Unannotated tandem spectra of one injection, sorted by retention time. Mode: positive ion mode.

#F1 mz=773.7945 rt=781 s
Product m/z  relative abundance
757.602  354
756.538  602
755.479  966
754.453  1000
681.442  308
512.186  452
498.073  278
494.027  285
481.231  272
480.144  264

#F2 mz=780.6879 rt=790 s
Product m/z  relative abundance
763.419  186
762.638  71
762.440  205
748.503  99
638.321  109
637.307  352
636.294  1000
610.284  107
596.192  92
383.954  95

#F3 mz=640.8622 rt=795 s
Product m/z  relative abundance
624.471  75
623.238  106
581.209  73
451.991  86
423.054  95
343.928  111
311.102  99
284.176  150
283.108  1000
282.249  81

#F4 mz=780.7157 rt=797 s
Product m/z  relative abundance
778.526  45
763.511  154
762.522  243
638.273  89
637.409  51
637.233  286
636.296  1000
610.285  75
596.222  99
383.979  42

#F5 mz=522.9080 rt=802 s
Product m/z  relative abundance
503.178  29
464.244  33
299.244  218
298.209  968
296.177  36
272.272  23
271.187  160
270.211  1000
269.167  26
226.084  27

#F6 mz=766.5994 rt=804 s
Product m/z  relative abundance
764.597  741
764.393  1000
749.512  344
748.460  966
747.384  360
746.518  624
606.481  394
540.187  338
514.229  708
512.196  908

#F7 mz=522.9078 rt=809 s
Product m/z  relative abundance
506.122  56
499.399  160
489.116  82
486.462  218
299.363  189
298.198  1000
282.930  79
270.185  578
250.959  65
188.965  101

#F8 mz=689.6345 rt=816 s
Product m/z  relative abundance
661.397  545
644.349  1000
631.279  512
608.693  566
608.259  628
607.305  932
606.197  663
601.116  530
453.116  506
408.115  582

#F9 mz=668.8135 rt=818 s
Product m/z  relative abundance
651.400  389
650.276  253
649.340  591
637.409  288
597.327  309
592.101  433
445.031  345
312.131  332
311.148  878
283.170  1000

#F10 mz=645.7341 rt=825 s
Product m/z  relative abundance
629.396  794
626.406  676
599.334  317
587.365  579
565.257  373
563.281  1000
563.028  260
528.272  417
364.116  454
310.991  290

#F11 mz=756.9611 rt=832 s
Product m/z  relative abundance
713.480  81
712.645  102
711.409  232
675.210  82
667.103  79
497.251  185
496.185  491
479.124  221
478.208  1000
459.064  107

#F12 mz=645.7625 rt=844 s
Product m/z  relative abundance
615.178  485
609.397  410
565.240  645
563.159  462
517.209  646
497.303  604
489.178  1000
479.115  434
393.022  457
363.084  722

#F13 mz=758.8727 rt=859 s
Product m/z  relative abundance
499.082  89
498.226  520
497.159  193
496.188  416
481.174  314
480.196  1000
479.202  327
478.292  100
478.129  697
236.021  89

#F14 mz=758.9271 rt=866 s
Product m/z  relative abundance
757.388  182
575.359  121
498.241  800
497.059  138
496.181  775
481.148  332
480.210  1000
479.224  225
478.138  836
236.052  187

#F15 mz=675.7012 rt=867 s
Product m/z  relative abundance
659.385  419
657.402  351
629.462  403
594.202  292
541.141  1000
521.181  384
489.125  395
418.913  805
390.113  445
388.912  626

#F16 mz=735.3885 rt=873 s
Product m/z  relative abundance
733.515  1000
691.241  295
653.490  317
637.399  256
616.522  268
497.147  230
491.085  227
482.196  587
437.085  263
220.837  244

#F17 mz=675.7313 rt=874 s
Product m/z  relative abundance
658.212  676
656.592  581
619.214  710
612.417  724
602.397  645
503.292  1000
389.042  686
377.897  588
363.147  643
335.931  535

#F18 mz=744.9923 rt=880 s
Product m/z  relative abundance
666.401  24
665.374  168
664.922  25
664.362  461
663.865  84
663.343  1000
607.329  193
554.306  23
486.210  21

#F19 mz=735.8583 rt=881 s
Product m/z  relative abundance
655.461  30
655.206  104
654.305  576
653.341  1000
533.204  51
519.251  25

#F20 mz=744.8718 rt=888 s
Product m/z  relative abundance
665.394  148
665.036  28
664.335  369
664.060  61
663.360  1000
608.264  69
607.406  24
607.246  87

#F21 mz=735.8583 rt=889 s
Product m/z  relative abundance
656.332  162
615.316  177
498.207  293
480.179  627
472.170  594
456.178  310
454.993  112
454.093  1000
452.052  115
235.987  289

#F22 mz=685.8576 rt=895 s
Product m/z  relative abundance
669.459  677
667.365  386
657.524  856
630.115  606
545.427  339
527.212  569
459.022  450
429.146  642
272.961  1000
264.116  422

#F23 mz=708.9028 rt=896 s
Product m/z  relative abundance
665.342  39
664.311  402
663.855  31
663.362  1000
639.439  68
609.243  39
608.344  156
607.301  321
511.371  30
510.306  31

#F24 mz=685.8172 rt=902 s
Product m/z  relative abundance
669.493  526
667.690  517
667.418  1000
627.241  464
616.334  502
603.435  797
597.242  456
582.116  680
449.147  534
430.022  776

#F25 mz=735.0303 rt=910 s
Product m/z  relative abundance
496.172  193
480.168  47
479.172  146
478.156  502
475.169  119
474.238  492
458.322  37
457.191  293
456.204  1000
236.029  198

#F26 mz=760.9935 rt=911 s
Product m/z  relative abundance
500.231  404
498.238  271
496.208  254
483.191  274
482.182  1000
481.255  191
480.191  754
479.193  237
478.200  700
236.007  186

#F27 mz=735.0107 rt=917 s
Product m/z  relative abundance
697.234  85
578.397  75
496.327  102
496.151  214
478.154  224
474.166  432
457.191  358
456.139  1000
235.918  89
227.990  78

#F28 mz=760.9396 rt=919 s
Product m/z  relative abundance
745.509  564
744.487  1000
600.367  312
500.246  524
497.242  324
496.211  688
482.186  800
480.186  428
479.075  383
478.205  327

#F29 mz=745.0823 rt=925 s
Product m/z  relative abundance
743.507  152
728.714  94
700.586  132
678.542  248
665.313  178
664.386  1000
663.296  309
658.314  154
657.465  222
587.241  117

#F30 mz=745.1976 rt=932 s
Product m/z  relative abundance
726.459  340
725.434  324
678.666  693
670.535  536
665.223  393
664.458  506
664.244  1000
663.215  456
657.498  309
589.335  457

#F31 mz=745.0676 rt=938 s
Product m/z  relative abundance
743.398  210
725.389  135
700.579  222
678.807  176
678.534  645
665.321  403
664.393  1000
645.115  122
495.866  195
422.016  162

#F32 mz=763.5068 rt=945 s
Product m/z  relative abundance
683.408  106
682.359  575
681.385  1000
663.304  29
561.196  31

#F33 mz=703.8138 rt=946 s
Product m/z  relative abundance
685.371  181
621.293  115
570.323  396
569.379  202
569.240  1000
420.015  351
418.905  706
325.082  170
262.927  129
258.990  100

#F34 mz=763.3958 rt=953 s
Product m/z  relative abundance
682.389  311
681.779  75
500.201  414
499.242  115
498.204  293
483.192  373
482.210  1000
481.198  159
480.206  760
235.902  83

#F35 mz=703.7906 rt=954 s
Product m/z  relative abundance
686.228  550
677.750  449
643.416  596
622.243  710
569.308  487
559.335  580
551.022  479
503.149  443
324.928  1000
280.990  435

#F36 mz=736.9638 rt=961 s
Product m/z  relative abundance
556.416  159
538.369  218
498.229  175
481.229  136
480.190  531
475.198  157
474.199  564
457.213  329
456.199  1000
236.022  182

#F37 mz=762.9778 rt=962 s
Product m/z  relative abundance
501.247  141
500.247  542
499.211  182
498.221  267
484.175  33
483.228  430
482.215  1000
481.244  220
480.197  811
236.059  153

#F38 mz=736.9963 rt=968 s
Product m/z  relative abundance
556.377  179
539.402  94
538.405  292
498.199  107
481.226  144
480.192  448
474.227  391
457.176  276
456.155  1000
236.026  111

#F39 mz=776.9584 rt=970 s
Product m/z  relative abundance
759.547  335
758.582  617
615.347  123
614.433  783
597.473  130
596.421  231
524.147  297
497.169  178
496.160  1000
346.029  147

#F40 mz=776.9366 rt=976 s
Product m/z  relative abundance
762.741  205
759.502  1000
758.455  480
719.480  204
659.271  302
614.435  399
578.405  184
497.225  229
496.180  885
463.091  233

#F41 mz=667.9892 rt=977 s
Product m/z  relative abundance
651.394  138
623.333  182
595.209  118
588.276  209
587.354  1000
586.351  613
579.209  90
532.303  125
529.241  103
497.175  100

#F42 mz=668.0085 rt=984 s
Product m/z  relative abundance
648.397  256
632.428  172
589.231  421
587.265  1000
586.302  167
585.366  156
544.177  118
441.990  125
418.803  307
308.959  240

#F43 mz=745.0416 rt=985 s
Product m/z  relative abundance
678.448  249
676.615  225
665.325  203
664.536  386
664.360  1000
664.089  182
663.272  233
463.073  205
431.991  160
362.022  166

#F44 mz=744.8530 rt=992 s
Product m/z  relative abundance
725.537  302
677.335  185
665.239  206
664.472  1000
663.206  599
661.257  207
659.460  356
463.132  246
446.149  233
256.959  223

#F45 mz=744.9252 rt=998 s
Product m/z  relative abundance
727.449  148
699.491  187
665.260  173
664.359  1000
661.366  212
640.522  143
503.037  163
489.051  167
463.177  199
462.961  207

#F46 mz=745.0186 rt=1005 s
Product m/z  relative abundance
665.341  376
664.308  1000
663.351  503
661.370  314
602.428  221
573.240  182
463.064  386
333.022  201
316.991  269
312.866  306

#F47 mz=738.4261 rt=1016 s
Product m/z  relative abundance
617.277  74
577.463  144
576.376  282
560.408  141
559.427  325
558.408  1000
300.179  61
277.071  150
276.094  328
259.153  198

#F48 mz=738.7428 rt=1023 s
Product m/z  relative abundance
577.457  89
576.417  361
560.467  257
559.549  61
559.374  208
558.400  1000
300.136  68
277.140  133
276.128  393
259.109  137

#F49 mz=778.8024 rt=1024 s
Product m/z  relative abundance
760.472  365
660.428  339
659.416  376
616.464  600
600.464  236
598.460  657
506.076  151
497.075  210
496.263  396
496.091  1000

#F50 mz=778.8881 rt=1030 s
Product m/z  relative abundance
762.563  165
761.601  142
697.064  165
617.419  125
616.450  425
598.503  203
598.272  142
524.416  123
497.165  292
496.163  1000

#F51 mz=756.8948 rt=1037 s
Product m/z  relative abundance
739.471  572
738.514  1000
737.613  31
737.288  30
577.387  84
576.388  337
558.426  50

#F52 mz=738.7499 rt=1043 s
Product m/z  relative abundance
577.383  167
576.473  204
576.271  243
561.381  95
560.419  209
559.433  393
558.463  1000
277.125  223
276.136  679
259.143  395

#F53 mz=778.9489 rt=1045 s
Product m/z  relative abundance
762.147  658
759.742  543
755.840  1000
716.340  659
697.094  441
638.522  657
616.210  567
598.411  744
589.272  429
497.185  915

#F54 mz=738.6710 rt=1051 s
Product m/z  relative abundance
577.286  180
576.293  499
561.406  122
560.506  415
559.370  414
558.397  1000
456.232  169
277.177  147
276.102  361
259.036  156

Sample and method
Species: Fungi
Mass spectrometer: amaZon X
Preparation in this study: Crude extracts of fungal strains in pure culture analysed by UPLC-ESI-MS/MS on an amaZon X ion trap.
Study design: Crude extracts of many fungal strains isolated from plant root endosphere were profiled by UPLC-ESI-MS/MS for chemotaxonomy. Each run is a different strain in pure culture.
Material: crude extract of pure fungal culture
Setting: root endosphere isolate
Method: UPLC-ESI-MS/MS, amaZon X
Study: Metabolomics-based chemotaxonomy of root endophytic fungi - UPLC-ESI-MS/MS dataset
